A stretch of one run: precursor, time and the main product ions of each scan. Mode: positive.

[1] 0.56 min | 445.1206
90.9762 100
158.9636 59
322.9117 38
240.9012 21
376.8850 19
226.9503 11
172.9790 10
262.8843 9
218.8940 8
240.9657 7
133.8848 6
104.9917 5
182.8416 5
289.8221 5
396.3493 4
276.9104 4
371.1196 4
195.9267 4
309.2574 4
130.8642 4
84.9787 3
58.9592 3

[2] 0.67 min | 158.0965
158.0962 100
125.0023 38
97.0073 7
106.9916 7
148.0183 3
130.0077 2
120.0237 1
102.0911 1

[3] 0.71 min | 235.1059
235.1067 100
151.0389 50
131.9741 25
111.0535 17
113.9634 14
154.9897 4
211.9297 4
217.1571 2
211.9004 2
175.1112 2
217.1213 2
175.0741 2
109.1007 2
189.1268 2
172.9773 1
206.0543 1
197.0232 1
203.0681 1
217.0852 1
161.0953 1
179.1062 1
219.8015 1

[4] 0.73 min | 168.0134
144.9973 100
130.9817 15
168.0132 10
153.9978 4
116.9661 2

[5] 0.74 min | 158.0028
125.0022 100
97.0072 19
106.9916 17
158.0026 8
148.0182 7
130.0077 6
143.0132 3
102.0906 3
120.0233 2
139.0180 2

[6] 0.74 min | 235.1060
235.1063 100
151.0387 50
111.0533 14
131.9739 13
113.9632 7
217.1591 3
175.1117 2
217.1224 2
211.9317 2
189.0911 2
154.9901 2
229.9281 1
189.1629 1
175.0746 1
175.1482 1

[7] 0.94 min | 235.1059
235.1060 100
151.0386 47
111.0532 16
207.0532 8
131.9736 3
113.9637 2
217.1594 2
217.1226 1
193.1229 1
217.0874 1
163.0277 1
189.1275 1
175.0751 1
175.1488 1
175.1118 1
181.0393 1

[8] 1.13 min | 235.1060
235.1061 100
151.0387 45
111.0533 16
131.9745 2
113.9634 2
217.1587 2
175.1479 1
153.1021 1
217.1220 1
179.1069 1
199.1481 1
175.1118 1
189.1640 1
107.0852 1

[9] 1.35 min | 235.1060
235.1064 100
151.0388 48
111.0533 17
217.1590 2
131.9741 2
175.0755 1
189.1644 1
217.0138 1
113.9631 1
189.1268 1
175.1116 1

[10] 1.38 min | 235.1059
235.1061 100
151.0387 46
111.0533 16
217.1582 2
131.9737 1
217.0128 1
175.1118 1
175.1475 1
189.1641 1

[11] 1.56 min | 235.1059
235.1062 100
151.0388 47
111.0533 19
217.0118 2
131.9736 1
175.1113 1
217.1589 1
193.1219 1
179.1060 1
175.0740 1
113.9635 1
175.1473 1
217.1221 1

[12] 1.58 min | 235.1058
235.1061 100
151.0387 47
111.0533 17
217.0139 2
217.1591 2
207.0308 2
131.9740 1
148.9896 1
175.1123 1
217.1015 1
189.0552 1
189.0908 1

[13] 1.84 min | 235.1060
235.1062 100
151.0387 47
111.0532 16
207.0307 6
217.0135 5
148.9895 3
205.0145 1
217.1578 1
217.0486 1
207.0641 1
175.1111 1
175.0745 1
147.1161 1
163.0375 1
193.0837 1

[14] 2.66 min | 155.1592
155.1588 100
121.0978 75
92.0601 28
91.0539 17
109.0645 3
131.9741 3
137.0595 2
113.9634 2
95.0489 2

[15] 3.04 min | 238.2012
220.1689 100
220.1326 66
220.0960 49
206.1172 28
166.1231 23
206.1555 20
192.1020 19
192.0666 18
101.0598 16
178.0861 14
178.1234 13
196.0973 13
220.0610 13
192.1376 12
134.0594 11
180.1018 11
210.1130 10
135.9016 9
103.0747 9
85.9763 8
218.9835 8
182.9734 8

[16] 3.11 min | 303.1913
245.0997 100
149.0229 89
257.0818 70
100.0756 65
209.0789 55
257.0457 53
86.0602 52
231.0979 40
123.0435 37
88.0752 37
298.1438 37
257.1166 35
124.0350 34
152.9913 34
121.0407 33
126.9337 32

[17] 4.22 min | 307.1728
185.1363 100
307.1731 84
186.1397 7

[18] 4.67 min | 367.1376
367.1379 100
349.1241 8
349.1620 7
303.1223 6
285.1124 6
335.1094 5
323.1447 5
241.1223 5
269.1188 4
259.1341 4
305.1354 4
257.1164 4
307.1159 4
193.0847 4
165.0904 4
263.1248 4
243.1012 4
287.1265 3
223.0935 3
209.0777 3
195.0988 3
237.1094 3

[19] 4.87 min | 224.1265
224.1251 100
206.1154 2
196.1441 1
192.1015 1
178.0857 1
164.1156 1

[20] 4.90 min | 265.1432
265.1415 100
247.1325 17
219.1375 11
205.1220 8
205.0858 6
229.1221 5
207.1009 5
201.1272 5
219.1011 5
247.0966 5
100.0754 4
237.1100 4
177.0902 3
191.1066 3
181.0490 3
161.0959 2
223.0947 2
223.1319 2
195.0653 2
247.1657 2
163.0749 2
189.0914 2

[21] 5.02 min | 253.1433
253.1411 100
235.1321 47
207.1377 23
217.1221 21
193.1220 18
235.0963 14
189.1270 11
193.0855 11
181.0493 11
175.1115 11
207.1005 10
137.0955 6
179.1061 6
235.1642 6
225.0551 6
165.0902 6
225.0910 5
221.0803 5
151.0748 4
195.1018 4
179.0708 4
149.0959 4

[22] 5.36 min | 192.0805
192.0809 100
169.0645 36
164.0791 1
155.0484 1

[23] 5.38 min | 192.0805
192.0807 100
169.0646 33
164.0795 1
174.0914 1

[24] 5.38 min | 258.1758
169.0919 100
168.0887 72
167.0849 43
238.0416 35
242.0367 29
214.0410 29
230.0819 26
255.0234 20
240.0657 16
150.1409 15
153.0623 13
62.9056 13
105.0705 13

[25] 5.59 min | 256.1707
167.0854 100
256.1727 16
212.0266 3
208.0317 3
226.0421 2
236.0259 2
240.0212 2

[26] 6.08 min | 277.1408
277.1408 100
86.0597 1

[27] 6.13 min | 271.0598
271.0599 100
239.0702 1

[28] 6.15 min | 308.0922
308.0916 100
290.2101 2
290.1774 2
193.0483 1
290.1423 1
262.1791 1
262.1441 1
248.1340 1
276.1230 1
180.1385 1
186.1382 1
280.0349 1
119.9840 1
236.1281 1
283.3072 1
58.8977 1
83.8968 1
63.9709 1
80.0958 1
76.9175 1

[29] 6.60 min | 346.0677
346.0682 100
331.0451 15
332.0488 3
303.0500 2
151.0390 1

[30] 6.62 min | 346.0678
346.0678 100
331.0446 14
332.0485 3
303.0497 2
151.0390 1

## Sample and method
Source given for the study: environmental samples
MS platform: LTQ Orbitrap Elite
Preparation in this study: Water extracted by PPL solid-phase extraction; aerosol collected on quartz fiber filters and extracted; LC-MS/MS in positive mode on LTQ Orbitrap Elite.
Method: LC-MS/MS positive mode, LTQ Orbitrap Elite
Latitude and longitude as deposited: 32.87 N, 117.25 W
Material: aerosol
Setting: coastal air
Data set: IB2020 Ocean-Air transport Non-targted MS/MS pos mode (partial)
